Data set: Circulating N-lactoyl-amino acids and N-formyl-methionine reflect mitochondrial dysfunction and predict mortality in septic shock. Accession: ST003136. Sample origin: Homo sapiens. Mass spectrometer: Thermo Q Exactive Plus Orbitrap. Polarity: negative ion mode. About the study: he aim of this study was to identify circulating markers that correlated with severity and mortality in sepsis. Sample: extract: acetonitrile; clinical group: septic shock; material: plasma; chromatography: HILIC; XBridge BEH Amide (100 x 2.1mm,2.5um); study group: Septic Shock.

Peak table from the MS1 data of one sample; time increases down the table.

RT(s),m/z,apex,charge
331,678.913,4.4e5,-
331,238.026,4.3e5,-
331,271.114,4.1e5,-
331,235.016,3.8e5,-
331,675.902,3.8e5,-
331,582.935,3.7e5,-
331,170.033,3.6e5,-
331,277.134,3.5e5,-
331,535.915,2.9e5,-
331,241.984,2.8e5,-
331,257.055,2.6e5,-
331,89.038,2.5e5,-
331,421.907,2.3e5,-
331,344.969,2.1e5,-
331,260.065,2.0e5,-
331,481.928,1.8e5,-
331,202.080,1.8e5,-
331,715.838,1.7e5,-
331,579.904,1.7e5,-
331,439.936,1.6e5,-
331,680.911,1.5e5,-
331,187.014,1.5e5,-
331,677.902,1.5e5,-
331,484.938,1.4e5,-
331,365.997,1.1e5,-
331,486.955,1.1e5,-
331,143.978,1.1e5,-
331,537.913,1.1e5,-
331,296.919,8.2e4,-
331,201.017,7.0e4,-
332,223.062,1.0e6,-
332,316.031,8.4e5,-
332,511.985,8.3e5,-
332,417.019,7.8e5,-
332,342.971,7.5e5,-
332,339.961,7.2e5,-
332,172.012,6.8e5,-
332,173.054,6.8e5,-
332,410.998,6.5e5,-
332,169.002,6.4e5,-
332,187.997,4.3e5,-
332,437.938,4.2e5,-
332,514.995,4.1e5,-
332,147.017,3.7e5,-
332,191.007,3.7e5,-
332,609.962,3.6e5,-
332,268.104,3.6e5,-
332,157.015,3.2e5,-
332,92.048,3.0e5,-
332,416.006,2.9e5,-
332,172.002,2.9e5,-
332,160.993,2.9e5,-
332,326.940,2.8e5,-
332,144.007,2.7e5,-
332,175.012,2.7e5,-
332,718.848,2.2e5,-
332,323.930,2.2e5,-
332,424.917,2.1e5,-
332,244.994,2.1e5,-
332,155.925,2.1e5,-
332,219.038,2.0e5,-
332,158.068,2.0e5,-
332,606.952,1.8e5,-
332,219.051,1.6e5,-
332,171.006,1.3e5,-
332,813.814,1.1e5,-
332,210.029,8.5e4,-
332,592.832,8.3e4,-
332,364.956,7.5e4,-
332,99.976,5.7e4,-
333,370.078,4.6e5,-
333,263.095,3.9e5,-
333,260.076,3.4e5,-
333,257.066,3.2e5,-
333,274.124,2.9e5,-
333,538.925,2.4e5,-
333,155.923,2.1e5,-
333,158.070,2.0e5,-
333,365.136,1.5e5,-
333,168.018,1.3e5,-
333,314.931,8.4e4,-
335,156.927,4.1e5,-
335,168.078,3.8e5,-
335,427.012,2.4e5,-
335,423.994,1.6e5,-
335,266.055,1.6e5,-
335,144.067,7.0e4,-
336,157.057,7.5e5,-
336,490.857,6.2e5,1
336,394.878,3.5e5,-
336,311.099,2.8e5,-
336,116.978,2.8e5,-
336,205.083,2.2e5,-
336,141.955,8.5e4,-
336,450.845,7.5e4,-
336,352.868,6.6e4,-
337,179.038,9.8e5,-
337,201.125,9.8e5,-
337,156.923,4.5e5,-
337,143.035,3.5e5,-
337,350.870,2.6e5,-
337,238.093,2.1e5,-
337,265.075,1.6e5,-
337,341.109,1.4e5,-
337,296.882,1.3e5,-
337,244.113,1.2e5,-
337,267.091,1.2e5,-
337,215.015,1.2e5,-
337,254.891,1.1e5,-
337,117.056,9.6e4,-
337,95.014,9.5e4,-
337,546.824,6.1e4,-
337,644.800,6.1e4,-
337,145.062,5.4e4,-
337,132.020,5.3e4,-
338,252.893,4.4e5,-
338,286.060,2.6e5,-
338,394.955,2.0e5,-
338,292.081,1.5e5,-
338,208.065,1.5e5,-
338,211.075,1.4e5,-
338,448.847,1.3e5,-
338,314.005,1.2e5,-
338,394.859,1.1e5,-
338,590.813,7.4e4,-
338,226.075,7.1e4,-
338,227.104,6.5e4,-
338,492.837,6.5e4,-
338,124.040,6.0e4,-
338,134.036,4.8e4,-
339,199.001,7.1e5,-
339,318.096,6.1e5,-
339,327.153,5.6e5,-
339,203.104,3.9e5,-
339,212.160,2.8e5,-
339,256.086,2.8e5,-
339,119.048,1.9e5,-
339,296.978,1.4e5,-
339,150.023,1.2e5,-
339,244.059,6.2e4,-
339,166.063,4.1e4,-
340,72.009,9.7e5,-
340,156.007,8.7e5,-
340,218.007,6.7e5,-
340,174.017,6.1e5,-
340,94.981,6.0e5,-
340,116.960,4.9e5,-
340,117.019,4.3e5,-
340,182.970,3.8e5,-
340,105.019,3.7e5,-
340,160.949,2.8e5,-
340,159.066,2.6e5,-
340,253.984,2.4e5,-
340,95.986,1.6e5,-
340,106.059,8.0e4,-
340,120.038,6.6e4,-
340,143.108,5.2e4,-
342,112.041,2.7e5,-
342,91.030,2.1e5,-
342,175.025,5.9e4,-
343,336.971,8.4e5,-
343,257.064,2.3e5,-
343,172.002,2.1e5,-
344,360.990,1.0e6,-
344,282.057,6.9e5,-
344,524.996,5.1e5,-
344,508.965,4.5e5,-
344,582.980,3.9e5,-
344,255.056,3.3e5,-
344,196.020,3.2e5,-
344,500.977,2.7e5,-
344,254.053,1.8e5,-
345,82.003,9.8e5,-
345,442.993,7.2e5,-
345,590.968,5.9e5,-
345,364.060,5.7e5,-
345,334.049,4.2e5,-
345,252.046,3.9e5,-
345,128.005,3.3e5,-
345,416.053,2.6e5,-
345,198.027,2.3e5,-
346,731.013,1.0e6,1
346,568.050,9.8e5,-
346,566.044,8.8e5,-
346,650.053,7.6e5,-
346,648.047,6.4e5,-
346,140.994,6.1e5,-
346,70.340,5.7e5,-
346,534.018,5.3e5,-
346,140.107,5.2e5,-
346,730.050,4.0e5,-
346,813.016,4.0e5,-
346,732.056,3.2e5,-
346,141.062,2.8e5,-
346,97.027,2.6e5,-
346,140.987,2.4e5,-
346,140.009,2.4e5,-
346,799.047,2.3e5,-
346,895.018,2.1e5,-
347,387.006,7.6e5,-
347,141.042,7.3e5,-
347,141.936,4.8e5,-
347,308.031,4.5e5,-
347,727.019,4.2e5,-
347,472.038,3.9e5,-
347,754.974,3.4e5,-
347,79.451,3.3e5,-
347,118.970,3.3e5,-
347,686.018,3.1e5,-
347,768.021,3.0e5,-
347,141.005,3.0e5,-
347,836.977,2.9e5,-
347,280.979,2.1e5,-
347,226.028,1.9e5,-
347,82.114,1.3e5,-
348,697.998,9.3e5,2
348,850.023,5.4e5,-
348,171.028,4.6e5,-
348,657.499,4.1e5,-
348,904.009,4.1e5,-
348,809.023,3.5e5,-
348,305.052,3.4e5,-
348,619.020,2.9e5,-
348,746.987,2.8e5,-
348,222.982,2.6e5,-
348,914.986,2.1e5,-
348,932.025,1.5e5,-
350,116.972,6.2e5,-
350,780.503,2.3e5,-
350,701.024,1.9e5,-
350,986.014,1.9e5,-
351,423.112,9.4e5,-
351,961.048,8.2e5,-
351,305.047,6.2e5,-
351,780.001,5.6e5,-
351,537.017,4.9e5,-
351,106.986,3.5e5,-
351,304.844,3.0e5,-
351,792.484,2.6e5,-
351,386.770,2.4e5,-
351,174.037,2.2e5,-
352,117.019,6.4e5,-
352,223.035,4.4e5,-
352,121.045,3.7e5,-
352,832.984,3.3e5,-
352,222.908,2.9e5,-
352,126.006,2.6e5,-
352,659.002,2.5e5,-
352,756.040,2.4e5,-
352,821.505,2.0e5,-
352,371.015,1.9e5,-
352,207.008,1.7e5,-
352,117.259,1.4e5,-
354,801.087,9.5e5,1
354,577.059,9.0e5,-
354,743.045,7.5e5,-
354,661.041,6.9e5,-
354,825.049,4.3e5,-
354,79.451,2.8e5,-
354,125.036,2.3e5,-
355,579.039,3.7e5,-
355,113.993,3.3e5,-
355,920.045,2.5e5,-
355,422.053,2.1e5,-
355,304.963,1.4e5,-
357,141.028,9.4e5,-
357,318.069,5.7e5,-
357,340.051,4.8e5,-
357,400.072,4.4e5,-
357,258.047,3.8e5,-
357,176.044,2.0e5,-
357,70.451,1.4e5,-
358,188.045,2.7e5,-
358,275.097,2.5e5,-
358,482.075,2.2e5,-
358,328.000,1.9e5,-
358,850.023,1.8e5,-
358,72.009,1.2e5,-
359,239.077,8.8e5,-
359,517.061,7.0e5,-
359,350.045,5.3e5,-
359,514.050,2.5e5,-
359,681.068,1.9e5,-
360,268.042,5.6e5,-
360,295.052,5.4e5,-
360,377.055,4.3e5,-
360,459.059,3.8e5,-
360,113.036,2.9e5,-
360,554.040,2.1e5,-
360,106.042,1.5e5,-
360,386.770,1.3e5,-
361,141.031,4.4e5,-
361,305.199,2.9e5,-
363,193.035,9.7e5,-
363,141.003,6.5e5,-
363,237.049,5.6e5,-
363,275.038,3.8e5,-
363,222.911,2.5e5,-
363,386.776,1.3e5,-
366,119.017,9.9e5,-
366,338.095,8.7e5,-
366,228.049,8.3e5,-
366,332.035,7.7e5,-
366,179.038,5.7e5,-
366,420.098,4.3e5,-
366,414.037,4.0e5,-
366,606.970,3.3e5,-
366,496.040,3.0e5,-
366,183.014,2.6e5,-
366,720.951,1.5e5,-
367,141.041,6.7e5,-
367,423.112,4.3e5,-
367,565.969,3.2e5,-
367,802.954,2.2e5,-
367,763.462,1.9e5,-
368,614.986,9.9e5,-
368,532.983,8.3e5,-
368,680.958,6.9e5,-
368,873.985,4.9e5,-
368,669.479,4.8e5,2
368,533.992,4.8e5,-
368,729.976,3.9e5,-
368,221.067,2.7e5,-
368,701.023,2.6e5,-
368,592.029,2.5e5,-
368,101.011,1.5e5,-
368,82.114,1.4e5,-
368,672.971,1.3e5,-
369,264.016,9.0e5,-
369,721.959,6.2e5,-
369,411.991,6.0e5,-
369,832.984,5.1e5,-
369,553.988,4.1e5,-
369,838.042,3.2e5,2
369,676.994,3.1e5,-
369,845.967,2.9e5,-
369,576.999,2.7e5,-
369,512.987,2.7e5,-
369,126.905,2.4e5,-
369,108.007,2.0e5,-
369,966.959,1.9e5,-
369,595.492,1.9e5,-
369,774.941,1.9e5,-
370,635.992,5.2e5,2
370,534.016,4.8e5,-
370,155.033,4.1e5,-
370,710.480,4.0e5,-
370,639.956,3.6e5,-
370,97.027,3.5e5,-
370,616.020,2.5e5,-
370,868.925,1.3e5,-
370,280.979,1.3e5,-
370,115.077,1.1e5,-
370,71.158,9.7e4,-
371,209.004,8.3e5,-
371,739.502,6.2e5,2
371,860.996,4.5e5,-
371,575.495,4.2e5,-
371,100.010,4.1e5,-
371,387.282,2.0e5,-
371,272.012,1.6e5,-
371,70.451,1.2e5,-
373,142.996,1.0e6,-
373,961.048,9.7e5,1
373,985.008,9.7e5,-
373,791.982,8.9e5,-
373,780.000,8.7e5,-
373,751.482,7.7e5,-
373,70.340,7.7e5,-
373,455.014,7.1e5,-
373,127.997,7.1e5,-
373,717.045,6.2e5,-
373,885.964,6.0e5,-
373,657.499,5.2e5,-
373,698.501,4.8e5,2
373,79.452,4.5e5,-
373,647.972,4.4e5,-
373,803.962,4.3e5,2
373,768.020,4.2e5,-
373,76.257,4.1e5,-
373,594.990,3.9e5,-
373,792.483,3.8e5,-
373,920.047,3.7e5,-
373,821.504,3.5e5,-
373,265.017,3.2e5,-
373,412.992,2.9e5,-
373,688.974,2.9e5,-
373,874.486,2.9e5,-
373,645.016,2.7e5,-
373,96.759,2.7e5,-
373,884.956,2.6e5,-
373,897.508,2.5e5,-
373,125.993,1.6e5,-
373,700.954,1.6e5,-
373,722.460,1.5e5,-
373,117.259,1.4e5,-
374,586.974,9.5e5,-
374,778.993,7.1e5,-
374,616.497,5.8e5,-
374,553.013,3.7e5,-
